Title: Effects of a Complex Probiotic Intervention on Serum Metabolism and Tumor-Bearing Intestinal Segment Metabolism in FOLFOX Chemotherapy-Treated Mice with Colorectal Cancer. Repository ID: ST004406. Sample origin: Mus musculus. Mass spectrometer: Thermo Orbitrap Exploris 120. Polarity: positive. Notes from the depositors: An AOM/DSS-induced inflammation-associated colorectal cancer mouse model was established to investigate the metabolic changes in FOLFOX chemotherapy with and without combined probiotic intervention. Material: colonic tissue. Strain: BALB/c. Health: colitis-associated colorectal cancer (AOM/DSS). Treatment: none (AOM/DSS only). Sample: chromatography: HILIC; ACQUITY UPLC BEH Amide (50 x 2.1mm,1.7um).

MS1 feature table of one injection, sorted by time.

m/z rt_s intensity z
399.145 270 7.6e5 1
185.990 270 5.6e5 -
321.923 270 1.8e5 -
402.056 270 1.8e5 -
278.135 270 1.0e5 -
327.009 271 3.0e5 -
305.949 271 2.2e5 -
338.076 271 1.8e5 -
302.164 271 1.8e5 -
424.038 271 1.3e5 -
241.986 271 1.0e5 -
283.956 271 9.5e4 -
301.187 271 9.2e4 -
164.008 271 1.3e6 -
283.045 271 1.1e6 1
305.027 271 7.8e5 -
201.964 271 3.8e5 -
220.004 271 3.1e5 -
283.967 271 3.0e5 -
179.982 271 2.6e5 -
446.047 271 1.5e5 -
343.012 271 1.5e5 -
375.098 271 1.4e5 -
342.984 271 1.3e5 -
444.961 271 1.1e5 -
389.132 271 9.4e4 -
605.310 272 2.4e5 2
424.065 272 2.3e5 -
302.999 272 1.2e5 -
422.978 272 1.0e5 -
381.932 272 9.9e4 -
299.941 273 1.4e5 -
247.094 274 1.2e6 -
763.907 274 2.8e5 2
509.941 274 2.3e5 -
321.952 274 1.8e5 -
401.918 274 1.6e5 -
601.335 274 1.3e5 -
299.970 274 1.2e5 -
427.095 275 4.8e5 1
315.080 275 3.5e5 -
368.077 275 3.3e5 -
243.151 275 3.0e5 2
392.114 275 1.9e5 -
214.640 275 1.8e5 -
294.071 275 1.6e5 -
208.652 275 1.0e5 -
173.129 275 1.0e5 -
276.155 275 1.0e5 -
374.103 275 9.3e4 -
423.900 275 9.3e4 -
754.178 275 8.9e4 -
463.588 275 3.4e5 3
412.248 275 3.3e5 -
208.118 275 2.1e5 -
177.957 275 1.2e5 -
223.074 275 1.2e5 -
695.381 275 1.1e5 -
249.108 276 2.0e5 -
174.112 276 1.8e5 -
635.142 277 2.9e5 1
382.075 277 2.4e5 -
882.490 277 2.1e5 -
524.310 277 1.9e5 -
455.155 277 1.4e5 -
365.209 277 1.4e5 -
369.056 277 1.1e5 -
198.088 277 9.8e4 -
176.961 277 9.2e4 -
286.087 277 1.5e6 1
326.014 277 7.3e5 -
347.074 277 6.1e5 -
342.016 277 5.0e5 -
524.958 277 4.3e5 3
556.820 277 4.0e5 1
125.000 277 3.9e5 -
325.093 277 3.7e5 -
394.087 277 1.7e5 -
284.032 277 1.6e5 -
385.059 277 1.2e5 -
417.974 277 9.7e4 -
185.071 278 1.3e6 -
222.029 278 1.3e6 1
304.032 278 5.0e5 -
363.999 278 4.2e5 -
487.099 278 3.7e5 -
389.120 278 3.3e5 -
304.098 278 2.6e5 -
334.053 278 2.5e5 -
98.985 278 2.3e5 -
366.053 278 1.7e5 -
202.977 278 1.6e5 -
992.675 278 1.5e5 -
423.991 278 1.3e5 -
379.973 278 1.3e5 -
882.379 278 1.1e5 3
283.175 278 1.1e5 -
191.168 278 1.1e5 -
358.185 278 1.1e5 -
352.064 279 3.3e5 -
341.989 279 3.1e5 -
412.750 279 1.5e5 -
750.046 279 1.4e5 -
585.067 279 1.2e5 -
307.180 279 1.1e5 -
421.984 279 1.0e5 -
465.026 279 9.6e4 -
319.997 279 9.2e4 -
344.228 279 8.9e4 -
443.965 279 2.5e5 -
357.934 279 2.2e5 -
499.973 279 2.1e5 -
142.035 279 1.8e5 -
198.124 279 1.5e5 -
992.924 279 1.2e5 -
882.266 279 1.1e5 3
439.965 279 1.0e5 -
341.028 280 2.4e5 -
418.005 280 1.9e5 -
521.969 280 1.7e5 -
300.984 280 1.6e5 -
524.644 280 1.0e5 -
465.947 280 1.0e5 -
563.924 280 1.0e5 -
329.865 280 9.2e4 -
557.321 281 2.6e5 -
345.078 281 2.6e5 -
992.801 281 2.3e5 -
655.792 281 1.4e5 -
480.267 281 1.2e5 -
308.188 281 9.8e4 -
218.984 281 2.4e5 -
184.040 281 1.9e5 -
337.143 281 1.7e5 -
655.936 281 1.5e5 -
379.916 281 1.5e5 -
158.128 281 1.1e5 -
279.677 281 1.0e5 -
521.953 281 9.5e4 -
478.769 283 3.7e5 2
425.207 283 1.8e5 -
396.832 283 1.6e5 -
414.884 283 1.6e5 -
437.262 283 1.4e5 -
354.867 283 1.2e5 -
323.697 283 2.6e5 -
295.851 283 1.7e5 -
451.240 283 1.2e5 3
484.277 284 7.2e5 1
293.098 284 4.8e5 -
278.881 284 3.6e5 -
380.858 284 2.1e5 -
259.957 284 2.1e5 -
316.690 284 1.9e5 -
332.885 284 1.2e5 -
398.841 284 9.1e4 -
235.092 285 1.2e6 1
262.907 285 4.3e5 -
275.934 285 1.9e5 -
294.855 285 1.3e5 -
278.669 285 1.1e5 -
236.155 285 9.6e4 -
200.637 285 9.5e4 -
204.147 286 1.5e5 -
166.086 287 2.6e5 -
150.058 287 1.6e5 -
116.070 288 1.6e6 -
132.077 288 7.7e5 -
133.097 288 5.5e5 -
175.106 288 3.3e5 -
106.086 288 2.9e5 -
115.086 288 1.8e5 -
99.055 288 1.8e5 -
240.925 288 1.0e5 -
157.074 288 9.3e4 -
372.260 288 1.4e5 -
204.098 288 9.7e4 -
328.695 289 7.1e5 2
175.105 289 1.8e5 -
546.806 289 1.4e5 -
130.097 289 1.3e5 -
295.078 289 1.1e5 -
382.866 289 9.8e4 -
213.075 289 9.6e4 -
197.101 290 3.4e5 -
175.134 290 1.1e5 -
281.939 290 1.0e5 -
364.873 290 1.0e5 -
190.138 290 9.4e4 -
226.180 290 3.5e5 -
222.001 291 2.4e5 -
396.478 291 9.3e4 -
158.092 292 1.5e6 1
189.134 292 1.2e6 -
176.116 292 8.4e5 -
301.152 292 3.4e5 -
157.108 292 1.6e5 -
169.094 292 1.5e5 -
205.154 292 1.3e5 -
309.166 292 9.5e4 -
364.203 292 2.4e5 2
155.081 292 9.0e4 -
130.086 293 8.0e5 1
157.080 293 6.0e5 -
456.260 293 1.1e5 -
84.081 294 3.3e5 -
252.163 294 3.3e5 2
325.160 294 2.8e5 -
149.023 294 2.0e5 -
272.171 294 1.2e5 -
230.186 294 1.1e5 -
387.031 294 9.0e4 -
175.108 295 5.0e5 -
175.126 295 4.1e5 -
110.071 295 4.6e5 -
185.115 295 1.9e5 -
514.292 295 1.1e5 -
305.186 296 2.4e5 3
916.500 296 1.5e5 -
175.143 296 1.5e5 -
491.763 296 1.0e5 -
240.111 297 3.5e5 -
427.733 297 9.6e4 -
161.128 298 1.6e6 1
144.102 298 1.9e5 -
341.218 298 1.2e5 -
233.642 298 9.6e4 -
176.103 298 9.2e4 -
273.653 299 2.9e5 -
171.113 299 9.3e4 -
139.050 299 2.3e5 -
146.081 300 1.9e5 -
117.074 300 9.5e4 -
175.143 302 8.2e5 1
227.223 302 1.0e5 -
298.187 302 2.1e5 -
177.087 302 1.3e5 -
357.250 303 1.5e6 1
428.250 303 1.5e5 -
323.206 303 1.4e5 -
179.128 303 1.3e5 -
152.070 304 4.8e5 -
208.156 304 3.2e5 -
243.158 304 1.2e5 -
244.190 305 2.1e5 -
322.874 305 9.5e4 -
428.752 305 9.1e4 -
151.061 306 3.4e5 -
212.164 306 1.7e5 -
316.198 306 1.2e5 -
200.023 306 1.2e5 -
255.134 306 9.0e4 -
369.250 306 9.6e5 1
251.166 306 1.0e5 -
185.128 307 1.3e5 -
279.159 308 1.4e5 -
102.055 308 1.3e5 -
86.060 308 1.2e5 -
230.175 308 1.2e5 -
109.076 308 1.1e5 -
74.060 309 5.0e5 -
276.196 309 4.8e5 1
126.055 309 2.4e5 -
151.096 309 1.1e5 -
340.884 309 1.0e5 -
167.081 309 9.1e4 -
104.070 309 5.4e5 -
151.625 309 5.2e5 2
228.196 309 4.8e5 1
288.253 309 2.8e5 -
300.892 309 2.7e5 -
316.866 309 2.3e5 -
123.055 309 1.9e5 -
131.081 309 1.6e5 -
290.269 310 1.7e5 -
243.207 310 1.3e5 -
214.180 310 1.2e5 -
250.178 310 1.1e5 -
229.191 310 1.1e5 -
142.948 311 7.4e5 -
616.177 311 4.0e5 1
125.107 311 2.8e5 -
92.070 311 1.6e5 -
193.133 311 1.3e5 -
266.173 311 9.2e4 -
179.118 311 4.0e5 1
165.102 311 2.4e5 -
174.896 311 1.2e5 -
167.118 311 1.0e5 -
153.138 311 9.7e4 -
97.076 312 1.3e6 1
158.922 312 4.5e5 -
236.899 312 2.3e5 -
220.925 313 4.2e5 -
219.174 313 2.1e5 -
122.096 313 1.0e5 -
160.144 313 1.0e5 -
164.930 314 3.2e5 -
191.154 314 1.7e5 -
230.248 314 1.1e5 -
165.138 314 2.5e5 1
151.123 314 1.9e5 -
106.065 314 1.5e5 -
123.091 314 1.2e5 -
146.980 315 5.9e5 1
120.081 315 4.4e5 1
137.107 315 2.9e5 -
180.904 315 2.9e5 -
196.878 315 1.0e5 -
243.899 315 9.4e4 -
144.982 316 1.2e6 -
246.922 316 1.4e5 -
163.123 316 1.1e5 -
89.107 317 5.8e5 -
177.138 317 2.5e5 1
72.081 318 9.4e5 -
146.165 318 4.8e5 1
235.913 318 9.7e4 -
276.207 319 1.1e5 -
233.915 320 1.1e5 -
205.170 324 1.1e5 -
144.927 325 1.6e5 -
304.899 325 9.5e4 -
130.159 325 9.5e5 1
338.884 325 1.8e5 1
128.953 325 1.1e5 -
322.910 326 1.8e5 -
260.212 327 2.0e5 1
183.149 328 1.2e5 -
246.196 330 1.6e5 1
398.851 330 9.0e4 -
107.967 354 1.5e6 -
102.128 354 1.4e6 -
